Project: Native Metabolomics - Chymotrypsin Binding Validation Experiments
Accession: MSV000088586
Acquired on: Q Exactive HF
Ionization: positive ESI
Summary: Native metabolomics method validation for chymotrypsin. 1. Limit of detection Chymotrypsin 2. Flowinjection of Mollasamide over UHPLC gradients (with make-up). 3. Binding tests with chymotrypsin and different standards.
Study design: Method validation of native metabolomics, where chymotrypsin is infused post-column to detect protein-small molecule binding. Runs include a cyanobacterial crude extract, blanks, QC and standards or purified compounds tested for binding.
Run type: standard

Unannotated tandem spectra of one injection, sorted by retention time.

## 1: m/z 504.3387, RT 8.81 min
m/z (Th)	INTENSITY
148.8995	4.6
171.9126	9.6
171.9286	11.6
173.0275	12.3
174.1281	100.0
175.8645	5.5
224.8094	4.5
323.8401	4.6
337.8456	6.6
403.3045	5.0

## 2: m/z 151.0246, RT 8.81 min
m/z (Th)	INTENSITY
67.0550	48.3
81.0705	75.3
93.0701	59.2
95.0500	41.1
95.0860	55.7
100.0246	76.3
105.0039	50.7
109.0653	91.2
109.1015	62.4
111.0049	35.7
123.0806	42.4
128.0193	67.4
133.1011	42.4
146.0304	50.1
151.0246	100.0

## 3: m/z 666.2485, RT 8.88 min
m/z (Th)	INTENSITY
57.0707	12.1
74.0972	100.0
89.0537	4.8
181.1489	3.8
217.2098	7.9
217.2353	15.5
290.8041	4.3
303.3240	6.6
382.1104	4.1
560.8981	4.7

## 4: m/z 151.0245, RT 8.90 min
m/z (Th)	INTENSITY
81.0707	28.6
91.0579	25.2
93.0706	55.9
100.0247	46.0
105.0042	30.6
105.0700	27.2
107.0862	26.7
109.0655	87.6
109.1023	36.5
117.9666	29.6
128.0200	100.0
146.0304	31.2
151.0248	69.0

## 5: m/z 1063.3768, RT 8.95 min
m/z (Th)	INTENSITY
118.1494	4.7
228.0025	3.4
278.1493	4.8
283.1055	6.4
331.1766	3.7
359.1696	16.3
366.1449	3.0
384.1545	6.7
387.1632	12.3
403.1946	6.7
410.1357	3.6
431.1900	10.4
472.2197	3.8
619.2861	3.4
621.2668	3.4
637.1668	5.7
663.3132	4.0
665.2881	8.6
691.3120	4.9
709.3181	9.4
738.2128	6.1
902.2713	3.4
946.3003	3.0
975.3208	5.1
1001.3426	2.9
1019.3541	11.6
1045.3671	8.2
1063.3771	100.0

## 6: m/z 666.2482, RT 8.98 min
m/z (Th)	INTENSITY
57.0707	11.0
74.0972	100.0
78.0292	3.2
164.1737	4.1
185.8334	3.6
217.2190	21.5
303.3396	4.6
412.4670	3.3
474.0198	3.5

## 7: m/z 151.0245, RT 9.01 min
m/z (Th)	INTENSITY
68.9428	26.5
79.9124	28.7
81.0704	41.8
93.0705	47.6
95.0861	73.4
100.0246	55.5
105.0707	33.5
107.0859	39.4
109.0655	58.5
109.1013	33.2
112.8764	29.2
118.0351	36.5
123.0807	37.7
128.0191	100.0
146.0295	57.0
151.0242	93.2

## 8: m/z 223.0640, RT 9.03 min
m/z (Th)	INTENSITY
73.0475	14.9
91.0577	30.0
171.0145	16.1
207.0328	24.8
209.0128	25.8
210.0801	9.7
210.2029	11.4
211.7659	10.1
213.8637	10.3
213.8879	15.1
214.7728	10.1
216.2374	26.3
216.9429	27.3
216.9985	16.4
217.0201	13.0
217.0747	12.7
217.8010	16.3
217.9173	29.0
217.9405	15.3
218.7952	16.7
219.2109	14.9
220.0892	13.3
220.1440	15.5
220.2126	82.7
220.2819	10.8
220.7849	11.1
220.9348	95.1
223.0638	100.0

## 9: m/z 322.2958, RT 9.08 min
m/z (Th)	INTENSITY
57.0705	8.0
74.0972	100.0
217.2129	12.0
217.2386	12.8
299.0623	11.5
303.3361	7.5

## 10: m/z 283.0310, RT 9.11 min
m/z (Th)	INTENSITY
51.1913	5.7
52.8120	5.4
82.3560	6.1
96.5059	6.3
143.8213	7.1
266.9992	14.1
268.9776	100.0

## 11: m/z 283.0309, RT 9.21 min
m/z (Th)	INTENSITY
107.1101	6.9
223.9912	10.2
266.9995	15.5
268.9781	100.0

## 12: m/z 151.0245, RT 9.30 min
m/z (Th)	INTENSITY
81.0709	34.0
93.0709	30.0
95.0504	26.4
95.0862	43.2
100.0250	31.3
105.0037	40.2
105.0701	25.3
109.0652	30.7
109.1019	34.4
118.0355	36.2
123.0812	29.2
128.0193	100.0
133.1016	40.7
146.0297	40.2
148.9768	27.2
151.0247	73.6

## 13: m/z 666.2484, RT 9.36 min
m/z (Th)	INTENSITY
57.0706	5.6
73.9299	6.0
73.9574	5.6
74.0971	100.0
85.0953	4.3
195.2501	5.5
217.2075	13.2
217.2311	20.1
226.0150	4.9
320.0333	6.0
527.4323	7.6
654.6786	9.7

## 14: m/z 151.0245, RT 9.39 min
m/z (Th)	INTENSITY
67.0549	29.4
81.0704	42.5
93.0703	42.0
95.0860	37.0
100.0251	60.3
105.0036	29.7
109.0648	77.9
109.1018	31.5
118.0355	43.6
123.0807	29.0
128.0197	95.5
146.0293	42.6
151.0247	100.0

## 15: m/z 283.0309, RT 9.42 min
m/z (Th)	INTENSITY
51.5878	8.8
137.6503	7.8
154.5994	10.5
163.4677	7.5
180.4728	9.1
185.3775	7.2
185.5475	9.0
217.9790	39.7
238.6380	9.9
268.9782	100.0

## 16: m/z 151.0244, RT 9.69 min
m/z (Th)	INTENSITY
81.0704	64.4
93.0703	34.1
95.0499	33.8
100.0249	55.2
109.0656	40.8
109.1005	35.1
118.0348	35.6
123.0811	34.9
128.0196	100.0
146.0302	76.2
148.9765	39.0
151.0244	86.5

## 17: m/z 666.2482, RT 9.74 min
m/z (Th)	INTENSITY
57.0708	7.6
68.9127	4.2
74.0972	100.0
76.0929	5.9
216.8963	10.0
216.9218	25.0
259.7204	5.3
303.3362	9.4
317.8911	5.3
622.9630	6.5
664.0219	5.1

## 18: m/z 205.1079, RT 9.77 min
m/z (Th)	INTENSITY
87.0445	3.9
153.0036	15.1
155.0193	23.4
167.0561	3.6
171.0143	100.0
197.0665	23.6

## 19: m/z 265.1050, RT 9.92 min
m/z (Th)	INTENSITY
186.9365	13.2
204.9462	9.5
208.8845	9.2
219.2767	7.6
226.8938	26.2
265.1054	100.0

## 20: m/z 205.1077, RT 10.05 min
m/z (Th)	INTENSITY
137.0087	3.4
153.0036	12.9
155.0193	23.0
171.0143	100.0
197.0662	19.8

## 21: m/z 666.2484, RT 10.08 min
m/z (Th)	INTENSITY
57.0707	13.3
74.0972	100.0
192.1963	5.0
303.3219	19.5
542.0353	5.6
583.0306	5.6
627.7372	5.0

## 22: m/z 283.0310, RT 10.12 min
m/z (Th)	INTENSITY
71.0165	8.6
224.0429	16.7
266.9984	15.1
268.9773	100.0

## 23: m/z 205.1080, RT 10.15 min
m/z (Th)	INTENSITY
137.0089	3.1
153.0036	12.9
155.0193	26.9
171.0143	100.0
197.0662	17.9

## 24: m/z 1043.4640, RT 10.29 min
m/z (Th)	INTENSITY
115.9375	3.6
150.0919	3.9
161.0701	3.0
263.0668	3.2
283.1074	4.9
295.1205	6.7
384.1543	3.8
410.1318	4.6
442.1769	3.0
461.1936	15.9
489.1852	13.8
559.2515	3.4
574.2427	7.4
602.2395	2.9
619.2676	3.6
620.2477	7.3
660.2985	3.3
721.3149	5.2
749.3005	4.9
767.3181	17.5
926.3853	9.1
1025.4587	5.0
1043.4644	100.0

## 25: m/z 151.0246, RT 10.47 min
m/z (Th)	INTENSITY
67.0551	47.9
81.0707	34.8
91.0544	33.3
100.0252	75.7
105.0039	70.5
105.0705	46.9
107.0860	48.2
109.0655	55.1
118.0349	38.3
128.0195	100.0
131.9741	46.1
146.0298	61.5
151.0247	86.6

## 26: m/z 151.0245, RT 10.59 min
m/z (Th)	INTENSITY
67.0551	30.1
81.0706	42.2
86.9930	27.7
95.0859	45.9
100.0244	54.8
105.0704	56.0
109.0650	54.5
118.0354	52.1
123.0812	35.2
128.0194	100.0
131.9744	25.7
146.0297	33.5
151.0245	59.0

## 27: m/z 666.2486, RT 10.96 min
m/z (Th)	INTENSITY
52.9019	4.1
57.0709	11.4
59.0500	11.2
74.0972	100.0
217.1539	28.8
303.3324	11.7
368.4106	4.6

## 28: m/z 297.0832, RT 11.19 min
m/z (Th)	INTENSITY
55.0551	11.5
57.0707	11.4
69.0339	10.6
91.0581	17.1
95.0864	15.9
135.1162	11.4
163.9368	10.2
213.1024	28.0
225.0423	15.5
227.0220	12.3
267.0000	27.3
283.0310	100.0

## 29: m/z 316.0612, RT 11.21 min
m/z (Th)	INTENSITY
55.0549	16.9
55.9353	33.6
69.0343	51.3
71.0498	4.2
71.9302	4.0
72.9379	5.3
74.0969	3.5
87.0447	5.7
90.9484	9.9
133.8911	3.2
158.9744	7.0
175.9775	5.9
176.9850	23.2
182.0033	7.5
193.9869	3.7
200.0134	5.6
236.9151	3.9
244.0035	100.0
245.0112	6.2
245.2262	3.2
254.9257	9.0
262.0134	25.8
267.0196	7.2
303.3291	4.9

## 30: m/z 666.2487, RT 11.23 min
m/z (Th)	INTENSITY
57.0706	12.2
59.0500	17.5
74.0972	100.0
87.0446	6.5
87.0722	6.4
212.8819	5.8
219.8198	16.4
232.9716	5.8
258.2128	6.4

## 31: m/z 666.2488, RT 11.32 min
m/z (Th)	INTENSITY
57.0706	14.6
59.0500	29.2
74.0971	100.0
167.1047	6.4
169.9462	6.4
303.3195	8.9

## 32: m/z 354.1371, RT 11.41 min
m/z (Th)	INTENSITY
57.0706	7.8
71.0864	9.1
72.9379	9.5
90.9483	8.4
116.9639	3.6
134.9741	3.2
138.9841	5.0
154.9794	5.0
156.9950	47.1
159.0109	4.7
172.9900	10.3
175.0056	96.0
191.0006	7.0
198.0215	10.4
200.9856	3.4
218.9955	100.0
237.0059	34.2
242.0113	12.7
331.1215	7.3

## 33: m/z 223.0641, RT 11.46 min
m/z (Th)	INTENSITY
67.0550	17.7
69.0706	23.1
72.0452	12.9
73.0475	37.1
81.0704	21.3
91.0580	48.3
94.0631	14.5
95.0859	16.7
207.0335	32.1
209.0124	37.3
223.0646	100.0

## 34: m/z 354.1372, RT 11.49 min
m/z (Th)	INTENSITY
53.8983	3.9
57.0708	10.3
71.0862	11.4
72.9380	8.9
74.0967	4.5
90.9485	10.0
116.9642	6.8
128.9648	4.1
138.9841	7.2
154.9787	4.1
156.9951	51.2
159.0107	4.9
172.9898	8.1
175.0057	100.0
190.9999	4.7
198.0220	7.4
200.9859	4.7
217.9964	5.4
218.9955	98.9
237.0064	32.8
242.0114	15.7
297.7238	3.7
303.3212	5.2
331.1226	10.2

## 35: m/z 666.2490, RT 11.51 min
m/z (Th)	INTENSITY
57.0342	7.5
57.0708	7.0
59.0499	23.4
74.0973	100.0
165.8095	5.7
217.2333	12.5
217.2588	22.8
303.3413	7.0
322.3650	6.5
421.4228	5.7
561.6000	6.8

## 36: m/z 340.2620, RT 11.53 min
m/z (Th)	INTENSITY
57.0708	11.6
74.0972	100.0
98.9848	36.1
155.0474	3.8
220.2382	3.2

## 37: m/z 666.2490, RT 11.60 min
m/z (Th)	INTENSITY
57.0707	10.6
59.0500	31.6
59.0528	4.2
74.0972	100.0
89.0609	4.3
142.8436	4.2
214.1423	4.5
217.2451	28.9
303.3465	4.7

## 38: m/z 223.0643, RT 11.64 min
m/z (Th)	INTENSITY
57.0708	7.7
73.0472	9.3
75.9468	5.1
84.9876	5.6
91.0579	22.6
113.9635	7.2
145.0288	7.3
152.0627	7.5
165.0704	11.5
167.0861	100.0
177.0703	13.3
178.0776	8.8
179.0858	9.6
194.0747	5.6
195.0810	64.7
205.0767	15.4
207.0335	18.2
209.0126	14.3
218.8425	17.2
223.0650	39.9

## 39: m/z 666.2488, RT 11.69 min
m/z (Th)	INTENSITY
57.0345	4.6
57.0707	8.9
59.0499	22.7
66.0112	4.6
74.0972	100.0
87.0446	5.5
303.3301	7.7
358.9724	5.3
455.0862	4.7
494.0546	5.7

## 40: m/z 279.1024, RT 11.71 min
m/z (Th)	INTENSITY
57.0704	5.4
92.0644	5.6
95.0863	6.4
147.8234	5.1
149.0238	6.4
165.9125	5.2
167.0859	84.7
170.9373	5.5
177.0704	14.0
178.0779	17.6
179.0857	19.3
195.0809	77.4
201.0450	6.3
205.0659	15.5
217.2535	21.6
219.0575	22.1
223.0758	100.0
233.0600	24.2
238.7412	4.9
241.8414	6.1
251.0704	27.6

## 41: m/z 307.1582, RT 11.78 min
m/z (Th)	INTENSITY
97.8549	5.7
197.0124	29.5
198.9911	23.6
213.0067	39.6
214.9862	54.3
217.0033	6.4
225.0420	17.4
229.0016	100.0
231.0167	6.8
232.9966	22.5
239.0595	11.7
241.0385	17.4
247.0128	37.1
255.0538	16.8
257.0326	20.5
303.3377	10.9
307.1589	16.0

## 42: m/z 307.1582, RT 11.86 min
m/z (Th)	INTENSITY
83.8960	5.3
128.0314	5.1
134.0971	11.8
197.0121	37.2
198.9912	19.5
213.0071	41.5
214.9864	50.0
217.0027	9.5
218.0093	29.8
225.0438	12.8
229.0020	100.0
230.9808	8.7
232.9971	23.0
239.0592	15.4
241.0392	19.7
247.0117	37.2
248.9913	6.0
255.0545	18.7
257.0343	19.7
267.0905	7.3
275.0457	10.8
307.1585	18.5

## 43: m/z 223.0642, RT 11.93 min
m/z (Th)	INTENSITY
57.0706	11.1
73.0475	7.4
91.0579	18.8
149.0237	100.0
167.0866	6.2
195.0831	6.1
200.0711	11.0
207.0343	13.4
209.0119	10.9
223.0631	48.3

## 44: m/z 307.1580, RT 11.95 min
m/z (Th)	INTENSITY
57.0705	3.3
123.8610	3.5
134.0965	7.9
197.0118	28.9
198.9913	18.6
213.0072	41.4
214.9861	46.5
217.0016	5.7
221.9995	4.5
223.1109	3.5
225.0444	16.2
228.9774	6.0
229.0019	100.0
230.9801	7.9
231.0176	6.2
232.9964	24.2
239.0595	21.1
241.0376	13.9
247.0128	30.0
248.9917	4.2
251.1066	3.8
255.0536	12.3
257.0327	18.9
275.0432	7.2
283.0844	5.4
307.1576	14.7

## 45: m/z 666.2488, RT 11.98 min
m/z (Th)	INTENSITY
57.0707	14.3
59.0500	39.2
59.0528	7.0
74.0972	100.0
83.8939	5.3
171.0137	7.1
218.1718	27.7
235.7906	5.4
329.1146	6.7
637.3344	5.4

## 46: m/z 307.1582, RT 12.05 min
m/z (Th)	INTENSITY
134.0972	9.3
196.9764	4.9
197.0118	30.6
198.9917	24.5
210.9907	4.3
213.0071	50.2
214.9864	51.8
217.0016	5.5
217.9928	6.9
218.0179	11.0
225.0426	17.8
229.0019	100.0
229.0276	5.2
230.9811	9.9
231.0169	6.0
232.9968	23.0
239.0590	13.6
241.0385	11.8
247.0120	36.4
248.9906	5.5
255.0527	13.9
257.0331	25.6
267.0912	4.3
275.0435	9.3
283.0840	4.1
307.1569	12.6

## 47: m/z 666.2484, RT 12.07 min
m/z (Th)	INTENSITY
57.0707	15.2
59.0499	32.3
74.0972	100.0
220.1443	6.0
238.9626	4.9
249.7448	5.0
303.3390	7.2

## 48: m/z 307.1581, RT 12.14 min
m/z (Th)	INTENSITY
62.9409	5.8
117.8755	5.7
134.0967	10.3
197.0120	31.3
198.9911	21.0
213.0065	42.1
214.9863	51.2
217.0024	7.3
225.0436	18.8
229.0019	100.0
230.9820	10.5
232.9971	17.4
239.0584	14.1
241.0388	16.4
247.0118	31.6
255.0548	18.1
257.0336	17.1
303.3195	11.7
307.1567	19.0

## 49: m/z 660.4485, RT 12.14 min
m/z (Th)	INTENSITY
57.0708	10.8
59.0500	23.6
74.0972	100.0
129.0230	4.2
151.9580	3.8
151.9964	4.0
159.1821	4.2
218.9549	18.6
303.3315	5.6
312.6982	4.4

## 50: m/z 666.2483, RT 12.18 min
m/z (Th)	INTENSITY
57.0708	10.9
59.0500	26.1
74.0972	100.0
130.0506	6.8
171.0144	11.3
198.0655	5.4
224.7500	8.5
231.2774	6.0
576.7686	6.1
585.1439	6.7

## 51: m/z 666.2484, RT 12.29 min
m/z (Th)	INTENSITY
57.0708	8.7
59.0500	25.0
74.0972	100.0
75.1088	5.9
117.0921	7.1
145.9142	5.8
171.0148	11.1
243.0025	6.4
303.3183	6.4
